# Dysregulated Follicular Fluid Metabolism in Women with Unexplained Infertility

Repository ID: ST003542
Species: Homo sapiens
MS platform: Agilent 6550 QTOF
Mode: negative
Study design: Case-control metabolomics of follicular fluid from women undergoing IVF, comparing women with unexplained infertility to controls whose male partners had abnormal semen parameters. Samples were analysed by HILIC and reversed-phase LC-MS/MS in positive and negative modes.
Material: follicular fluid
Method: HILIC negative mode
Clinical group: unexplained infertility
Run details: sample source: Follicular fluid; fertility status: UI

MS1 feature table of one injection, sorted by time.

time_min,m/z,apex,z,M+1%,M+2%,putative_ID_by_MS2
1.13,180.066,3.5e4,-,-,-,
1.13,203.020,2.9e4,-,-,-,
1.13,243.061,2.1e4,-,-,-,
1.13,360.128,1.8e4,-,-,-,
1.13,113.024,1.4e4,-,-,-,
1.13,260.997,1.2e4,-,-,-,
1.13,377.084,1.2e4,-,-,-,
1.13,119.035,1.1e4,-,-,-,
1.13,292.139,9.9e3,-,-,-,
1.13,544.159,9.5e3,-,-,-,
1.13,278.123,8.7e3,-,-,-,
1.13,205.017,8.6e3,-,-,-,
1.13,161.044,7.7e3,-,-,-,
1.13,225.061,7.4e3,-,-,-,
1.13,101.024,6.1e3,-,-,-,
1.13,341.108,6.0e3,-,-,-,
1.13,248.052,5.4e3,-,-,-,
1.13,238.025,5.1e3,-,-,-,
1.13,239.016,4.9e3,-,-,-,
1.13,153.029,4.9e3,-,-,-,
1.13,223.052,4.8e3,-,-,-,
1.13,236.077,4.0e3,-,-,-,
1.13,379.081,3.7e3,-,-,-,
1.13,318.078,3.6e3,-,-,-,
1.13,143.034,3.5e3,-,-,-,
1.13,222.030,3.0e3,-,-,-,
1.13,280.103,2.6e3,-,-,-,
1.13,384.085,2.5e3,-,-,-,
1.13,510.171,2.4e3,-,-,-,
1.13,336.081,2.4e3,-,-,-,
1.13,294.036,2.4e3,-,-,-,
1.13,318.955,2.2e3,-,-,-,
1.13,144.044,2.1e3,-,-,-,
1.13,161.993,2.1e3,-,-,-,
1.13,111.010,2.0e3,-,-,-,
1.19,124.007,6.4e4,-,-,-,
1.19,307.113,4.5e4,1,12,-,
1.19,366.107,1.9e4,-,-,-,
1.19,187.072,1.8e4,-,-,-,
1.19,375.101,1.3e4,-,-,-,
1.19,142.997,4.5e3,-,-,-,
1.19,151.025,4.2e3,-,-,-,
1.19,171.076,3.5e3,-,-,-,
1.19,443.085,3.1e3,-,-,-,
1.19,181.965,3.0e3,-,-,-,
1.19,173.007,1.9e3,-,-,-,
1.19,183.962,1.8e3,-,-,-,
1.19,353.007,1.2e3,-,-,-,
1.26,134.865,2.0e4,-,-,-,
1.26,365.073,1.9e4,-,-,-,
1.26,132.867,1.7e4,-,-,-,
1.26,203.081,1.4e4,-,-,-,
1.26,136.862,7.5e3,-,-,-,
1.26,261.041,6.5e3,-,-,-,
1.26,271.069,4.3e3,-,-,-,
1.26,266.087,1.6e3,-,-,-,
1.32,170.832,1.2e4,-,-,-,
1.32,303.919,4.4e3,-,-,-,
1.32,164.926,3.3e3,-,-,-,
1.32,305.917,2.7e3,-,-,-,
1.32,122.893,2.5e3,-,-,-,
1.32,339.899,2.3e3,-,-,-,
1.32,341.894,1.4e3,-,-,-,
1.32,166.923,1.2e3,-,-,-,
1.37,205.838,2.9e3,-,-,-,
1.37,144.869,2.4e3,-,-,-,
1.37,304.920,2.0e3,-,-,-,
1.37,160.059,1.9e3,-,-,-,
1.37,159.859,1.5e3,-,-,-,
1.37,187.873,1.5e3,-,-,-,
1.37,185.875,1.4e3,-,-,-,
1.37,127.869,1.3e3,-,-,-,
1.43,224.978,2.6e4,1,8,-,
1.43,246.960,7.5e3,-,-,-,
1.43,263.851,4.7e3,-,-,-,
1.43,179.840,1.9e3,-,-,-,
1.43,178.977,1.7e3,-,-,-,
1.43,342.892,1.4e3,-,-,-,
1.43,208.913,1.4e3,-,-,-,
1.50,167.021,2.3e6,1,6,1,C5H3N4O3-
1.50,357.032,4.6e5,1,11,1,
1.50,335.049,3.7e5,1,11,2,C10H7N8O6-
1.50,547.041,5.1e4,1,18,-,
1.50,737.051,2.5e4,1,28,-,
1.50,414.989,1.8e4,-,-,-,
1.50,124.013,1.5e4,1,8,-,
1.50,400.994,1.0e4,-,-,-,
1.50,379.011,8.7e3,-,-,-,
1.50,541.024,8.4e3,-,-,-,
1.50,563.008,6.4e3,-,-,-,
1.50,715.067,6.1e3,-,-,-,
1.50,373.006,5.7e3,-,-,-,
1.50,604.999,5.0e3,-,-,-,
1.50,419.000,4.6e3,1,16,-,
1.50,408.972,4.5e3,-,-,-,
1.50,550.134,3.9e3,-,-,-,
1.50,371.904,3.8e3,-,-,-,
1.50,235.007,3.7e3,-,-,-,
1.50,373.902,3.7e3,-,-,-,
1.50,472.947,3.5e3,-,-,-,
